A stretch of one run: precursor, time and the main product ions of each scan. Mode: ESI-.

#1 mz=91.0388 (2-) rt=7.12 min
m/z | INTENSITY
---: | ---:
93.000 | 1000
74.990 | 763
59.013 | 181
59.966 | 151
78.014 | 141
77.992 | 136
78.003 | 118
75.961 | 67
77.979 | 51
78.024 | 48
77.996 | 45
78.019 | 40

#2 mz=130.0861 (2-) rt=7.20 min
m/z | INTENSITY
---: | ---:
130.086 | 1000
121.881 | 359
78.016 | 300
121.907 | 265
78.004 | 226
77.995 | 221
121.865 | 181
121.854 | 151
77.989 | 126
77.981 | 125
121.836 | 115
78.011 | 113
78.028 | 112
78.023 | 89
121.896 | 86
95.909 | 86
77.986 | 69
121.930 | 67
77.971 | 67
110.638 | 62
93.739 | 61
77.976 | 59
121.818 | 56
78.048 | 54
110.647 | 53
54.448 | 53
77.961 | 53
108.933 | 52
121.799 | 50
65.844 | 49
64.388 | 48

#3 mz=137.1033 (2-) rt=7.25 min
m/z | INTENSITY
---: | ---:
137.104 | 1000
121.882 | 394
121.859 | 390
77.993 | 377
121.903 | 356
78.016 | 338
78.006 | 252
78.026 | 130
121.868 | 117
121.834 | 113
121.914 | 112
77.981 | 109
78.021 | 105
121.932 | 104
121.923 | 104
110.634 | 94
77.998 | 92
110.625 | 91
110.617 | 84
129.044 | 77
121.893 | 72
93.738 | 69
78.031 | 69
82.260 | 63
93.787 | 58
54.176 | 55
55.047 | 50

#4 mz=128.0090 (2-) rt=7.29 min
m/z | INTENSITY
---: | ---:
128.009 | 1000
121.856 | 912
121.876 | 870
121.900 | 826
78.011 | 668
77.988 | 526
78.004 | 438
77.978 | 400
77.994 | 372
78.024 | 353
121.837 | 319
110.632 | 314
78.020 | 260
77.999 | 257
110.641 | 250
121.925 | 193
121.916 | 192
95.907 | 190
77.968 | 183
121.892 | 178
93.730 | 167
55.819 | 161
121.815 | 149
84.375 | 144
97.794 | 140
78.032 | 138
142.831 | 137
121.847 | 135
59.810 | 120

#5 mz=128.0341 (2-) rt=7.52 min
m/z | INTENSITY
---: | ---:
128.034 | 1000
121.906 | 282
77.994 | 260
121.888 | 223
78.015 | 207
121.865 | 190
78.006 | 168
78.020 | 150
121.877 | 139
78.028 | 119
121.855 | 117
77.982 | 116
78.011 | 111
121.915 | 95
110.424 | 80
121.842 | 66
110.415 | 65
95.720 | 62
110.434 | 50
110.407 | 48
104.468 | 48
132.614 | 47
70.605 | 46
130.724 | 45
97.487 | 43
78.001 | 42

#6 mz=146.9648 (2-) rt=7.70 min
m/z | INTENSITY
---: | ---:
61.987 | 1000
121.880 | 285
78.018 | 207
121.856 | 196
121.910 | 153
78.002 | 148
77.996 | 127
78.009 | 125
78.027 | 124
77.990 | 124
121.892 | 118
121.899 | 104
77.983 | 83
121.927 | 81
110.832 | 69
129.272 | 66
110.823 | 62
121.768 | 55
110.841 | 50
129.285 | 50
96.067 | 50
137.831 | 45
77.975 | 44
90.005 | 44
77.847 | 43
104.937 | 42
79.777 | 41
93.728 | 41
53.087 | 40

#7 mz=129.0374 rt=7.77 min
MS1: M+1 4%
m/z | INTENSITY
---: | ---:
129.038 | 1000
121.856 | 861
78.004 | 673
78.017 | 646
121.886 | 639
121.898 | 541
121.874 | 519
77.989 | 462
77.980 | 402
121.922 | 301
121.837 | 271
78.028 | 263
77.995 | 219
78.011 | 195
78.024 | 182
77.970 | 123

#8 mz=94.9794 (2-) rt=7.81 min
m/z | INTENSITY
---: | ---:
76.969 | 1000
94.980 | 607
78.015 | 52
77.993 | 47

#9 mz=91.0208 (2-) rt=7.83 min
m/z | INTENSITY
---: | ---:
93.000 | 1000
74.990 | 783
77.993 | 139
59.966 | 138
91.021 | 104
78.018 | 94
78.004 | 92
75.961 | 71
78.012 | 50
77.982 | 45

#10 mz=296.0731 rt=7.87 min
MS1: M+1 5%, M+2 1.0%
m/z | INTENSITY
---: | ---:
61.987 | 1000
121.883 | 387
78.013 | 324
77.994 | 318
121.906 | 315
121.857 | 299
212.053 | 274
121.893 | 271
78.003 | 195
121.867 | 188
77.985 | 162
78.024 | 130
78.007 | 112
121.841 | 111
77.998 | 104
129.010 | 102
78.019 | 101
77.976 | 95
121.851 | 88
121.927 | 85
128.999 | 75
182.836 | 72
243.739 | 71
274.831 | 67

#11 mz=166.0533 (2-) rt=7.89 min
m/z | INTENSITY
---: | ---:
166.054 | 1000
79.956 | 532
121.860 | 64
78.016 | 61
121.887 | 58
78.005 | 52
121.909 | 38
121.876 | 37
78.027 | 36
80.964 | 34
77.991 | 33
77.983 | 31
121.898 | 29
110.636 | 26
78.012 | 24

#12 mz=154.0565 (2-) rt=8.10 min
m/z | INTENSITY
---: | ---:
121.882 | 1000
121.858 | 938
78.016 | 850
77.994 | 787
121.900 | 749
78.025 | 468
77.982 | 426
78.006 | 425
154.057 | 361
121.868 | 344
121.910 | 320
121.919 | 318
105.050 | 284
121.929 | 273
77.987 | 264
121.835 | 243
78.001 | 240
128.873 | 223
77.999 | 207
78.051 | 200
78.030 | 194
110.494 | 187
110.459 | 177
78.020 | 177
99.808 | 172
58.152 | 169
128.850 | 159
91.188 | 151
118.362 | 146
74.596 | 145
95.812 | 142
135.860 | 141
76.945 | 140
77.970 | 138
66.939 | 135
118.845 | 130

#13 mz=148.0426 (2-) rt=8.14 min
m/z | INTENSITY
---: | ---:
121.879 | 1000
121.857 | 955
77.993 | 863
121.907 | 787
78.013 | 556
78.005 | 540
78.019 | 433
121.890 | 420
78.027 | 364
77.982 | 355
121.835 | 352
110.729 | 343
110.721 | 281
78.009 | 238
77.970 | 218
121.923 | 207
110.713 | 202
121.813 | 198
121.917 | 169
93.730 | 168
129.149 | 166
149.973 | 161
98.027 | 159
68.207 | 146
57.790 | 138
57.593 | 132

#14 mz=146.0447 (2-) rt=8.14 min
m/z | INTENSITY
---: | ---:
74.024 | 1000
121.880 | 883
121.858 | 757
77.992 | 731
78.004 | 509
78.013 | 465
84.044 | 370
121.898 | 365
98.023 | 354
110.514 | 335
77.981 | 306
121.909 | 289
121.925 | 280
78.027 | 274
78.018 | 266
121.890 | 239
121.835 | 216
70.029 | 202
73.979 | 189
78.037 | 161
78.009 | 151
121.812 | 144
77.969 | 139
62.703 | 118
118.801 | 118
71.282 | 116
73.370 | 113
77.999 | 112
72.044 | 105
90.824 | 104

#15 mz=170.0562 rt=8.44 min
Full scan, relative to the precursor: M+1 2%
m/z | INTENSITY
---: | ---:
170.057 | 1000
121.883 | 981
121.861 | 886
121.902 | 716
78.005 | 677
77.992 | 611
78.019 | 571
78.028 | 312
121.913 | 306
121.838 | 301
78.013 | 249
77.980 | 232
78.009 | 231
77.997 | 230
121.930 | 227
154.998 | 156

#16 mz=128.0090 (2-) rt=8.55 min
m/z | INTENSITY
---: | ---:
128.009 | 1000
121.904 | 724
121.861 | 610
121.879 | 521
78.015 | 430
77.992 | 415
110.940 | 349
78.007 | 346
77.982 | 325
78.020 | 296
77.997 | 257
121.840 | 252
78.028 | 251
121.890 | 248
121.929 | 206
110.932 | 182
78.002 | 171
77.971 | 160
110.949 | 158
105.230 | 122
54.177 | 117
108.375 | 112
121.819 | 109
121.808 | 101
50.587 | 101

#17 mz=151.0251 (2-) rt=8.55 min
m/z | INTENSITY
---: | ---:
151.025 | 1000
108.019 | 388
121.884 | 118
121.862 | 102
77.996 | 92
121.910 | 81
78.006 | 72
110.670 | 50
78.019 | 50
78.014 | 48
78.027 | 39
121.899 | 38
126.030 | 33
77.985 | 30
78.023 | 30
77.981 | 30
77.990 | 28
110.662 | 27
129.083 | 26
121.925 | 26
121.843 | 25
77.976 | 24
121.934 | 21
93.737 | 18
121.825 | 18
55.100 | 17
59.510 | 16

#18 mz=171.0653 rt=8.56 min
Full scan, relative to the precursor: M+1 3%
m/z | INTENSITY
---: | ---:
127.076 | 1000
171.066 | 215
121.882 | 194
96.959 | 163
78.006 | 148
77.995 | 147
121.860 | 144
121.909 | 141
78.020 | 100
121.893 | 86
78.011 | 58
121.839 | 56
77.984 | 53
78.028 | 51
78.015 | 50
121.869 | 41

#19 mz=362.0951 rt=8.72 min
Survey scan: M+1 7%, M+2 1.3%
m/z | INTENSITY
---: | ---:
128.009 | 1000
121.884 | 503
121.863 | 472
121.908 | 418
78.018 | 413
77.995 | 379
211.158 | 371
78.006 | 325
78.011 | 281
121.893 | 240
77.986 | 184
78.024 | 182
78.031 | 173
121.918 | 161
121.932 | 156
357.781 | 148
121.845 | 142
78.023 | 136
78.001 | 102
222.995 | 94
78.063 | 88

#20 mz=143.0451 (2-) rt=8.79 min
m/z | INTENSITY
---: | ---:
115.050 | 1000
87.055 | 985
84.008 | 382
121.909 | 346
121.879 | 300
78.005 | 290
77.992 | 280
125.035 | 266
143.046 | 228
78.020 | 220
121.890 | 202
78.014 | 197
121.866 | 177
78.029 | 162
70.029 | 146
121.856 | 138
77.998 | 117
121.841 | 113
110.915 | 108
121.928 | 102
77.981 | 100
129.354 | 95
78.009 | 90
97.040 | 87
77.965 | 84
153.156 | 83
77.985 | 77
121.828 | 71
58.029 | 71
87.236 | 68
77.973 | 67
130.967 | 66
72.008 | 66
110.896 | 65
77.960 | 62
81.591 | 61

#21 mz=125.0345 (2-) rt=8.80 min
m/z | INTENSITY
---: | ---:
121.880 | 1000
77.993 | 905
121.858 | 817
121.908 | 803
78.005 | 716
78.013 | 562
121.896 | 388
77.983 | 376
78.027 | 354
110.499 | 323
121.836 | 307
78.023 | 294
110.483 | 285
95.786 | 264
121.868 | 260
121.924 | 258
128.876 | 253
77.989 | 230
110.490 | 214
128.886 | 177
121.813 | 172
77.971 | 169
120.525 | 139

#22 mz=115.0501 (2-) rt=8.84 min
m/z | INTENSITY
---: | ---:
121.906 | 1000
77.993 | 932
121.878 | 742
78.004 | 692
78.018 | 645
121.856 | 617
78.013 | 572
121.896 | 516
77.982 | 458
121.867 | 404
78.027 | 398
78.022 | 307
121.836 | 258
121.923 | 251
110.842 | 248
78.035 | 246
110.833 | 237
93.731 | 237
96.075 | 192
96.084 | 191
121.844 | 187
84.084 | 185
129.287 | 178
70.794 | 171
104.929 | 170
58.944 | 159
58.770 | 154
52.100 | 151
110.854 | 148
58.100 | 143

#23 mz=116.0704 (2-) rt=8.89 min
m/z | INTENSITY
---: | ---:
116.071 | 1000
78.017 | 602
121.887 | 541
77.994 | 500
121.901 | 408
121.867 | 326
78.004 | 283
77.984 | 250
78.030 | 207
121.857 | 180
121.912 | 167
77.999 | 158
121.928 | 150
78.009 | 143
121.877 | 136
129.143 | 125
78.022 | 125
77.973 | 124
110.705 | 119
110.714 | 119
79.645 | 103
98.290 | 101
77.631 | 101
80.783 | 98
93.496 | 96
121.847 | 92
93.735 | 85
111.332 | 82
76.236 | 80

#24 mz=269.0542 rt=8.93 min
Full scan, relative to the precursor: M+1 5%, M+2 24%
m/z | INTENSITY
---: | ---:
143.045 | 1000
121.863 | 557
77.996 | 461
78.015 | 385
233.079 | 344
121.889 | 305
121.911 | 301
77.983 | 296
121.900 | 291
78.004 | 275
121.879 | 252
78.031 | 194
78.026 | 193
121.847 | 182
77.991 | 163
121.932 | 156
128.979 | 150
121.837 | 148
121.919 | 128
77.988 | 125
115.050 | 114
125.034 | 111
269.053 | 95
189.941 | 95
83.886 | 87
95.859 | 82

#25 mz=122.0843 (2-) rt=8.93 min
m/z | INTENSITY
---: | ---:
122.085 | 1000
77.994 | 625
78.018 | 604
78.005 | 365
110.291 | 296
77.984 | 293
78.022 | 287
78.010 | 245
78.030 | 186
128.640 | 180
77.974 | 133
95.601 | 133
115.030 | 121
95.721 | 110
54.177 | 100
63.407 | 100
82.277 | 99
110.300 | 97
85.808 | 96

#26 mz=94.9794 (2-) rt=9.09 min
m/z | INTENSITY
---: | ---:
76.969 | 1000
94.980 | 602

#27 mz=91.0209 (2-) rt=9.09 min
m/z | INTENSITY
---: | ---:
93.000 | 1000
74.990 | 734
59.966 | 137
77.993 | 131
78.017 | 128
78.004 | 109
91.021 | 84
78.025 | 53
78.030 | 50
77.983 | 50
75.961 | 47
78.012 | 45
77.988 | 40

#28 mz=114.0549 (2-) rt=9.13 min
m/z | INTENSITY
---: | ---:
114.055 | 1000
121.884 | 402
78.016 | 295
121.905 | 290
78.006 | 285
121.856 | 198
77.996 | 185
77.982 | 176
78.012 | 162
77.991 | 142
121.867 | 141
78.023 | 141
121.897 | 138
78.028 | 115
121.928 | 112
110.653 | 107
121.919 | 106
121.875 | 92
121.839 | 91
110.643 | 85
95.916 | 74
121.848 | 72
77.987 | 69
129.056 | 62
59.047 | 59
80.723 | 58
74.067 | 57
129.070 | 55
66.956 | 54

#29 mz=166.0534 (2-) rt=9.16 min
m/z | INTENSITY
---: | ---:
166.054 | 1000
79.956 | 524
121.885 | 61
77.993 | 61
78.017 | 59
121.865 | 36
78.004 | 36
121.899 | 34
121.910 | 26
80.964 | 25
121.854 | 23
78.022 | 21

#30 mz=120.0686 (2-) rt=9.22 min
m/z | INTENSITY
---: | ---:
120.069 | 1000
77.995 | 410
78.018 | 405
121.865 | 348
78.008 | 277
121.910 | 277
121.879 | 266
121.899 | 232
121.890 | 182
78.028 | 165
77.983 | 136
121.929 | 130
121.855 | 126
110.605 | 124
121.841 | 118
129.013 | 97
78.013 | 90
110.596 | 87
77.975 | 85
91.323 | 82
110.616 | 78
121.815 | 74
104.040 | 73
54.092 | 71
121.825 | 68
106.204 | 64

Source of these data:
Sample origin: Mus musculus
Acquired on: Thermo Q Exactive HF hybrid Orbitrap
Preparation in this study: Cell pellets extracted with 80% methanol plus amino acid standards, bead homogenized, dried, reconstituted in water; ZIC-pHILIC column, Q Exactive HF, polarity switching data-dependent acquisition.
Study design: Mouse pancreatic cancer cells were treated with the glutamine antagonist DON, its pro-drug DRP-104, or vehicle to study effects on cellular metabolism. The design compares treated and vehicle cells by untargeted HILIC LC-MS metabolomics.
Material: cultured cells
Treatment: DRP-104 (sirpiglenastat, DON pro-drug)
Sample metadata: chromatography: HILIC; SeQuant ZIC- pHILIC (150 x 2.1mm, 5um)
Dataset: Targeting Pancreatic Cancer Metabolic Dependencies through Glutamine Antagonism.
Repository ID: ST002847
